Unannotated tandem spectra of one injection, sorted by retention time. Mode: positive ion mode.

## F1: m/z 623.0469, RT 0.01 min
m/z (Th): 540.006 477.990 558.017 475.995 393.972 455.988 415.974 541.010 413.978 351.961 331.954 457.982 289.944 478.987
abundance: 100 43 36 22 17 17 13 13 12 8 7 6 5 5

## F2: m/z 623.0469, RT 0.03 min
m/z (Th): 540.007 477.989 558.017 393.971 475.994 455.987 541.008 413.978 415.972 351.960 331.954 478.990
abundance: 100 40 33 18 17 15 14 12 11 8 8 6

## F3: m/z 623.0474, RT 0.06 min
m/z (Th): 540.007 477.990 558.017 393.972 475.994 455.988 415.974 541.009 413.979 331.956 289.943 351.959
abundance: 100 36 32 18 17 15 14 10 9 8 6 5

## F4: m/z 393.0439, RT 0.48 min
m/z (Th): 174.992 156.981 193.003 138.971 275.008 211.012 110.975 293.019 157.984 194.006 128.987 175.995 256.999
abundance: 100 94 59 16 14 11 9 6 4 4 4 3 2

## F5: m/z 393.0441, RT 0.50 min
m/z (Th): 156.982 174.992 193.003 138.971 275.008 110.976 211.013 293.018 128.987 175.995 157.985 256.995 194.006 146.997
abundance: 100 96 55 14 13 9 8 6 6 5 4 3 3 3

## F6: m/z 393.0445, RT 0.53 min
m/z (Th): 174.992 156.981 193.003 275.009 138.970 110.978 211.013 293.018 157.986 175.997 146.994 128.988 194.002
abundance: 100 92 60 24 14 5 5 5 4 3 3 3 3

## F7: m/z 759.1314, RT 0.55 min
m/z (Th): 622.029 121.065 138.092 623.033 122.068 624.029 139.094
abundance: 100 43 20 14 3 2 2

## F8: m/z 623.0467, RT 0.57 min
m/z (Th): 540.006 558.017 477.989 393.972 475.995 455.988 415.974 541.010 331.954 413.978 457.983 351.961 478.990
abundance: 100 36 31 22 17 15 13 12 12 10 6 6 5

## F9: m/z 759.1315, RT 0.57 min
m/z (Th): 622.029 121.065 138.091 623.032 122.069 624.033
abundance: 100 38 20 14 3 2

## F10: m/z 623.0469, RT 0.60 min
m/z (Th): 540.006 477.989 558.017 475.994 393.970 455.988 541.010 415.973 413.976 331.956 351.961 457.983 478.992 289.946
abundance: 100 37 31 19 17 17 13 12 8 8 7 6 5 5

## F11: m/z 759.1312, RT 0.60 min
m/z (Th): 622.028 121.065 138.092 623.033 122.069 139.094 624.032
abundance: 100 34 22 15 4 3 2

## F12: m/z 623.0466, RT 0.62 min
m/z (Th): 540.007 477.990 558.017 475.993 455.989 393.972 541.009 415.973 413.978 331.954 351.961 353.957 457.984 269.938
abundance: 100 38 32 23 18 16 13 13 11 10 8 6 5 4

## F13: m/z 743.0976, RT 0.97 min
m/z (Th): 644.010 645.016 122.059 646.022
abundance: 100 22 13 5

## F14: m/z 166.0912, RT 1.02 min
m/z (Th): 103.055 84.960 77.039 120.082 91.055 105.045 79.056 118.065 104.058 119.073 65.039 78.045 121.084
abundance: 100 30 28 26 17 8 7 7 6 5 3 3 3

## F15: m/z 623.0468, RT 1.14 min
m/z (Th): 540.007 477.990 558.015 393.972 475.994 455.987 413.978 541.011 415.973 331.955 351.961 457.981 289.945 395.967
abundance: 100 41 33 20 20 16 15 13 12 10 7 6 6 5

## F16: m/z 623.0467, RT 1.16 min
m/z (Th): 540.007 477.989 558.017 475.992 455.989 393.971 541.008 415.974 413.977 331.955 351.962 478.986 457.986 559.016
abundance: 100 34 27 19 18 15 12 11 11 7 6 6 5 4

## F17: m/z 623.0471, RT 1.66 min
m/z (Th): 540.008 477.989 558.015 475.996 393.971 415.973 455.985 413.979 541.010 331.953 351.959
abundance: 100 37 27 24 18 14 14 12 10 7 5

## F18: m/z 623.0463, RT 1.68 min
m/z (Th): 540.007 477.989 558.016 475.994 393.971 455.988 415.973 541.005 413.978 331.956 351.960 457.985 333.947 559.016
abundance: 100 38 35 18 18 17 14 13 10 7 6 6 5 5

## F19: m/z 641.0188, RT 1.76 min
m/z (Th): 602.025 526.796
abundance: 100 43

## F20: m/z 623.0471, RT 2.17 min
m/z (Th): 540.007 477.990 558.017 475.994 393.972 455.986 541.008 415.973 413.976 457.986 351.960 289.946 331.955 290.928
abundance: 100 33 31 19 18 16 15 13 11 7 7 7 6 5

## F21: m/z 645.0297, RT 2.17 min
m/z (Th): 643.240 622.030 473.488
abundance: 100 12 9

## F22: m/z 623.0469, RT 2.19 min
m/z (Th): 540.005 477.989 558.017 475.995 393.973 455.988 415.975 541.006 413.978 331.953 351.961 289.943 125.993 457.987
abundance: 100 39 38 21 19 15 14 12 11 10 8 7 5 5

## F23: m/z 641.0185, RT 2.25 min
m/z (Th): 602.018 330.105
abundance: 100 38

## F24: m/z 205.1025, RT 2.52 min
m/z (Th): 118.066 91.056 115.054 143.074 130.067 142.066 117.058 132.081 146.061 144.082 84.961 128.048 116.054 119.067
abundance: 100 41 37 30 28 27 27 25 19 11 6 5 5 5

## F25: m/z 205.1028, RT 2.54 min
m/z (Th): 118.066 143.074 115.054 91.055 117.058 142.066 146.061 144.082 130.067 132.083 103.055 84.962 155.063 119.066
abundance: 100 72 66 46 42 31 24 24 19 16 12 11 7 6

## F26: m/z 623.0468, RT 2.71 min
m/z (Th): 540.007 477.989 558.017 455.990 475.994 393.972 541.007 413.977 415.975 331.955 351.959 457.982 291.938
abundance: 100 33 29 19 18 17 12 12 11 9 6 5 4

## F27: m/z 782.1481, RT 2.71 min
m/z (Th): 144.081 161.108 622.028 145.084 157.085 623.025 592.788
abundance: 100 23 22 15 8 7 3

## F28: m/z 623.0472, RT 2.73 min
m/z (Th): 540.007 477.989 558.017 475.994 393.972 455.988 415.971 541.012 413.977 559.017 351.959 457.981 331.953 290.928
abundance: 100 32 29 22 18 17 15 12 12 7 6 6 6 6

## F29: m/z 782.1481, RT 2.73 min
m/z (Th): 144.081 622.028 161.106 157.086 145.084 162.114
abundance: 100 30 29 8 7 4

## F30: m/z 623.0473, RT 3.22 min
m/z (Th): 540.007 477.989 558.017 475.995 393.970 455.987 541.010 415.973 413.977 331.955 351.961 559.022 457.985 289.948
abundance: 100 36 35 21 19 17 16 14 14 11 6 6 5 5

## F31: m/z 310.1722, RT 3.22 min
m/z (Th): 251.092 175.040 207.067 147.043 119.051 190.066 164.044 176.042 174.904 179.070 252.095 149.026 118.040 151.041
abundance: 100 86 42 38 27 12 10 9 8 8 8 7 7 7

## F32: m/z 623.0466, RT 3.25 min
m/z (Th): 540.006 477.991 558.017 475.995 455.990 393.971 415.973 413.977 331.954 541.009 559.020 457.983 478.987 351.959
abundance: 100 36 31 20 19 17 13 13 12 12 6 5 5 5

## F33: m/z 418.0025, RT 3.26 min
m/z (Th): 238.985 221.020 133.086 89.061 240.985 177.113 127.038 200.995 242.952 219.022 147.004 363.173 362.940 220.972
abundance: 100 59 43 26 20 13 11 9 9 9 8 8 8 8

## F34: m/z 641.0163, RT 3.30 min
m/z (Th): 602.025 622.033
abundance: 100 29

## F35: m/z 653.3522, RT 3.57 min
m/z (Th): 622.030 450.980
abundance: 100 91

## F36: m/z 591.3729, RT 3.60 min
m/z (Th): 133.086 89.060 177.116 221.134 87.043 134.092 358.182 410.879 181.101 185.085 391.693
abundance: 100 58 27 8 7 6 6 6 5 5 5

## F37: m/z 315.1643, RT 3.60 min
m/z (Th): 120.082 189.043 249.115 227.107 251.085 277.095 196.089 233.070 159.093 205.094 141.101 250.938 151.109 100.990
abundance: 100 91 91 87 83 77 70 65 61 58 53 46 45 42

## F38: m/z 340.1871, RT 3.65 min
m/z (Th): 251.080 331.217 254.129 315.885 337.651 338.172
abundance: 100 78 73 72 72 71

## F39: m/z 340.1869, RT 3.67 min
m/z (Th): 337.669 111.046 312.913 161.063 272.860 338.173 133.089 233.069
abundance: 100 86 85 84 78 75 67 60

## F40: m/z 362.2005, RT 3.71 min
m/z (Th): 359.682 89.059 133.086 302.885 360.183 87.042 319.148 218.100 320.899
abundance: 100 73 69 64 62 59 46 45 44

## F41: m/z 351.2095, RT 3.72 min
m/z (Th): 133.088 177.110 89.060 349.190 166.087 221.142
abundance: 100 86 79 33 21 21

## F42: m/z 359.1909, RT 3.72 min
m/z (Th): 321.124 89.060 337.167 133.088 233.071 262.125 240.120 306.161 243.974 357.189 251.078 320.891
abundance: 100 87 83 83 61 58 57 47 42 39 34 31

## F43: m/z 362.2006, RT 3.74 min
m/z (Th): 359.682 194.863 251.081 284.132
abundance: 100 61 54 50

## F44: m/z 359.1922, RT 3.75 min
m/z (Th): 86.100 133.087 218.099 321.117 199.182 337.172 278.030 306.152 283.181 258.851
abundance: 100 73 66 59 55 50 49 49 46 43

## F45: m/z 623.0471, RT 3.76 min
m/z (Th): 540.006 558.017 477.989 455.986 475.995 393.968 415.972 413.979 541.009 331.952 478.986 457.982 351.962 559.022
abundance: 100 34 33 19 18 15 13 13 11 9 7 7 6 6

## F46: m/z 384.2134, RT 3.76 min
m/z (Th): 382.202 381.698 381.199 359.683 133.085 87.046 303.110 361.161
abundance: 100 89 76 61 59 47 39 36

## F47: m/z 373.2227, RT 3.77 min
m/z (Th): 133.087 89.059 144.078 177.112 221.139 217.138 166.091 178.116 298.986 134.088 131.073 58.956 267.952 232.929
abundance: 100 76 48 37 33 21 15 15 13 11 11 10 10 10

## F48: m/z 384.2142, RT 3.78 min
m/z (Th): 133.086 381.694 89.061 381.197 359.690 305.174 191.069 277.094 145.084 359.244 382.194 382.708 321.117 337.679
abundance: 100 81 56 54 52 38 35 31 26 26 25 24 23 23

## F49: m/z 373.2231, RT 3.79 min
m/z (Th): 133.087 89.060 177.114 144.075 297.986 347.167 120.977 58.964 283.169 221.135 298.227 309.955
abundance: 100 99 32 19 18 18 14 13 10 9 9 8

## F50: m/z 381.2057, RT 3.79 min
m/z (Th): 359.183 360.185 233.070 89.058 144.075 240.113 133.086 196.084 121.082 277.092 354.868 189.047 291.055
abundance: 100 70 69 47 47 38 33 33 31 27 26 25 25

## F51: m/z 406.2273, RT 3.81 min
m/z (Th): 403.204 403.708 133.086 404.215 144.076 336.017 381.189 293.010 262.126
abundance: 100 92 87 62 43 31 29 29 28

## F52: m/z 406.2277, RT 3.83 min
m/z (Th): 403.711 404.212 89.059 133.089 403.210 381.195 177.115 233.072 240.114 144.080 381.701
abundance: 100 27 25 20 14 14 10 9 9 9 8

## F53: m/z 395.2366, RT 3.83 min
m/z (Th): 133.086 89.061 144.077 177.113 221.139 188.101 217.107 166.093 287.155 134.088 111.073 194.933 250.973 178.119
abundance: 100 75 44 43 13 11 11 9 9 8 8 7 6 6

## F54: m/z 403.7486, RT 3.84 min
m/z (Th): 133.085 89.061 240.114 381.200 90.063 177.113 249.114 166.090 321.120 381.695 87.044 203.105 303.130 360.045
abundance: 100 69 47 37 37 35 31 28 24 23 21 20 20 20

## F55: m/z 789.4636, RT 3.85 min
m/z (Th): 622.033 576.828
abundance: 100 59

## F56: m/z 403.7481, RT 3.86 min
m/z (Th): 133.087 89.061 177.113 262.129 362.378 328.969 219.138
abundance: 100 56 47 37 36 34 27

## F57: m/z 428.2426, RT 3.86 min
m/z (Th): 425.723 425.223 177.114 89.061 426.222 133.085
abundance: 100 74 29 22 21 14

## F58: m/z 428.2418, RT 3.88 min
m/z (Th): 425.724 425.223 89.061 426.222 166.091 144.077 133.088 426.721
abundance: 100 65 39 37 20 20 12 10

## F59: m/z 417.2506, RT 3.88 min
m/z (Th): 133.086 89.060 177.113 144.077 166.091 221.137 102.068 217.104 261.133 375.201 87.045 265.164 131.074 134.092
abundance: 100 91 46 25 20 19 12 11 10 9 9 8 8 8

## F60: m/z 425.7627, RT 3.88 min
m/z (Th): 133.086 144.077 89.059 180.100 177.112 303.170 131.073 220.938 240.112 218.098 113.059 331.207 404.150 403.211
abundance: 100 74 68 64 27 24 20 20 20 18 17 17 16 15

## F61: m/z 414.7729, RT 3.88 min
m/z (Th): 89.060 133.086 177.111 221.138 144.077 294.156 87.044 166.092 370.886 102.068 413.208 259.125 135.103 188.105
abundance: 100 91 58 19 19 17 15 12 10 9 9 8 7 6

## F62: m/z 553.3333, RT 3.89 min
m/z (Th): 551.302 423.194
abundance: 100 28

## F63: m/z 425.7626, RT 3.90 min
m/z (Th): 89.060 133.086 180.102 102.066 124.083 115.072 80.053 215.135 407.132 403.704 292.912 221.142 303.050 331.219
abundance: 100 75 50 32 28 23 19 18 18 18 17 16 16 16

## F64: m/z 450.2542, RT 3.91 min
m/z (Th): 447.235 447.736 448.236 133.087 144.077 177.111 425.222
abundance: 100 46 17 15 14 14 9

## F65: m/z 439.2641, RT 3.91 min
m/z (Th): 133.087 89.060 144.078 177.113 166.093 221.141 188.105 134.090 122.064 178.115 131.069 265.164 124.080 90.064
abundance: 100 80 62 61 31 22 21 10 8 7 7 6 5 5

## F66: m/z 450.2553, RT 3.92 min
m/z (Th): 447.234 447.738 89.061 448.237 133.088 177.113 448.736
abundance: 100 59 30 28 20 13 10

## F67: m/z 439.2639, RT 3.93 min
m/z (Th): 133.087 89.061 177.112 144.078 166.090 221.139 124.081 122.064 265.162 188.105 287.148 131.072 210.116 261.145
abundance: 100 96 52 43 33 17 8 7 6 6 6 5 5 4

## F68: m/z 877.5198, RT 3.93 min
m/z (Th): 178.118 622.038 177.111 712.728 824.888 133.086
abundance: 100 94 84 57 54 50

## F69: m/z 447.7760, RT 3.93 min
m/z (Th): 133.086 89.062 144.078 177.114 285.149 188.109 166.089 240.113 284.139 210.115 221.139 425.219 305.161 177.082
abundance: 100 65 57 31 27 27 26 25 25 20 20 20 19 19

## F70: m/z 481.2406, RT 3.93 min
m/z (Th): 450.243 458.230 458.730 436.211 447.746 450.749 459.247 414.201 436.714 348.164 233.073 326.160 427.204 277.101
abundance: 100 58 29 23 19 17 12 12 11 8 8 8 7 6

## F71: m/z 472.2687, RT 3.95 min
m/z (Th): 469.247 469.751 229.154 133.085 89.060 144.076 470.749 470.248 221.137
abundance: 100 75 33 26 25 19 16 13 10

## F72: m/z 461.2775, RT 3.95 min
m/z (Th): 89.060 133.086 144.078 177.112 166.092 221.139 188.103 134.090 265.164 122.064 87.043 331.172 419.236 175.098
abundance: 100 95 71 58 52 21 15 12 8 8 8 7 7 6

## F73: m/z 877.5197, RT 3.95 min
m/z (Th): 263.103
abundance: 100

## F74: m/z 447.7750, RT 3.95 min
m/z (Th): 89.060 133.086 124.081 102.068 87.046 177.113 80.055 221.141 73.028 164.105 111.074 328.929 131.072
abundance: 100 89 37 33 25 17 15 9 9 8 7 7 6

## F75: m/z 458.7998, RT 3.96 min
m/z (Th): 133.086 89.060 177.112 144.078 166.090 221.138 457.238 146.093 178.115 90.067 188.103 102.066 435.222 375.198
abundance: 100 83 40 38 21 17 11 9 7 6 6 6 5 5

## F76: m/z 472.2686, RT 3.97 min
m/z (Th): 469.249 469.750 229.155 470.252 144.079 133.086 177.111 89.060 166.091
abundance: 100 65 30 23 19 16 14 13 10

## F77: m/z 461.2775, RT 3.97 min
m/z (Th): 133.086 89.060 177.112 144.078 166.090 221.139 188.104 178.116 283.177 199.092 134.090 435.219 265.165 305.159
abundance: 100 82 51 44 29 21 17 8 6 6 6 6 5 4

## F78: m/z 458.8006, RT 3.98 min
m/z (Th): 133.087 177.113 89.061 144.077 188.102 166.091 221.139 457.234 131.069 199.125 419.227 265.165 283.176 124.083
abundance: 100 66 54 46 21 20 20 18 10 10 8 8 7 7

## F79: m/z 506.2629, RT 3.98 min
m/z (Th): 472.258 472.758 480.240 473.261 480.740 458.234 458.734 277.096 481.246 506.258 436.214 473.761 370.179 321.102
abundance: 100 30 29 22 16 13 12 9 7 7 7 6 5 4

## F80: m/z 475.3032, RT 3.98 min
m/z (Th): 472.256 472.759 229.155 473.261 89.061 219.149 473.762 70.066 133.088 120.081 73.029 121.086 230.160 102.068
abundance: 100 80 31 22 14 11 8 8 7 7 6 5 5 4

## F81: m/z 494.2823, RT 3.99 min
m/z (Th): 491.261 491.765 89.061 492.265 133.087 177.110 166.091
abundance: 100 75 39 31 26 16 13

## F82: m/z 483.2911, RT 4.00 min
m/z (Th): 133.086 144.077 89.060 177.112 166.090 188.103 221.138 210.117 155.101 178.116 131.071 145.081 265.164 331.179
abundance: 100 81 75 62 41 26 24 15 9 9 7 6 6 6

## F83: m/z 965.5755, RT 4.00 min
m/z (Th): 961.640 569.243 658.869
abundance: 100 92 89

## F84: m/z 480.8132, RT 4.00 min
m/z (Th): 133.086 89.060 177.112 144.078 166.090 479.246 188.104 221.141 210.117 124.082 265.166 199.094 102.068 90.064
abundance: 100 70 45 35 21 15 14 13 8 8 7 6 5 5

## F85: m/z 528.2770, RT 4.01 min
m/z (Th): 494.271 494.770 502.255 495.272 502.755 503.260 480.244 233.067 277.098 495.775 251.087 414.190 481.250 504.254
abundance: 100 59 41 33 25 14 10 7 6 6 5 4 4 4

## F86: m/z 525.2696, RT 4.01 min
m/z (Th): 494.271 502.254 502.754 494.771 503.253 480.240 277.101 495.268 480.756 503.761 233.070 481.238 515.284 392.693
abundance: 100 91 44 39 22 12 8 7 6 6 6 6 5 4

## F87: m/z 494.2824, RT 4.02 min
m/z (Th): 491.263 491.765 133.087 492.265 177.113 89.060 144.078 166.089 188.103
abundance: 100 42 41 25 25 21 14 13 9

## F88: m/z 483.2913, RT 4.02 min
m/z (Th): 133.086 89.061 144.077 177.113 166.090 221.137 188.104 122.064 283.179 175.096 349.187 265.161 155.099 391.193
abundance: 100 99 92 84 38 26 15 14 13 12 10 10 9 9

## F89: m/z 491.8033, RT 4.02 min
m/z (Th): 133.086 89.061 102.069 177.112 144.079 166.091 188.102 155.099 124.079 288.924 469.250 490.244 73.029 221.139
abundance: 100 57 28 28 22 21 16 13 9 9 8 8 6 6

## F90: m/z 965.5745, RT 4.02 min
m/z (Th): 720.097 814.879
abundance: 100 97

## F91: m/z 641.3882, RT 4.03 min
m/z (Th): 639.356 622.034 391.194 89.059 582.020 637.999 544.920
abundance: 100 47 34 31 30 28 26

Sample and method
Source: Homo sapiens
MS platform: maXis
Preparation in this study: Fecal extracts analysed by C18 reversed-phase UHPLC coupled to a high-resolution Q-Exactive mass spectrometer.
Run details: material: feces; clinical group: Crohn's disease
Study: IBD Severity Part 2 Human Samples
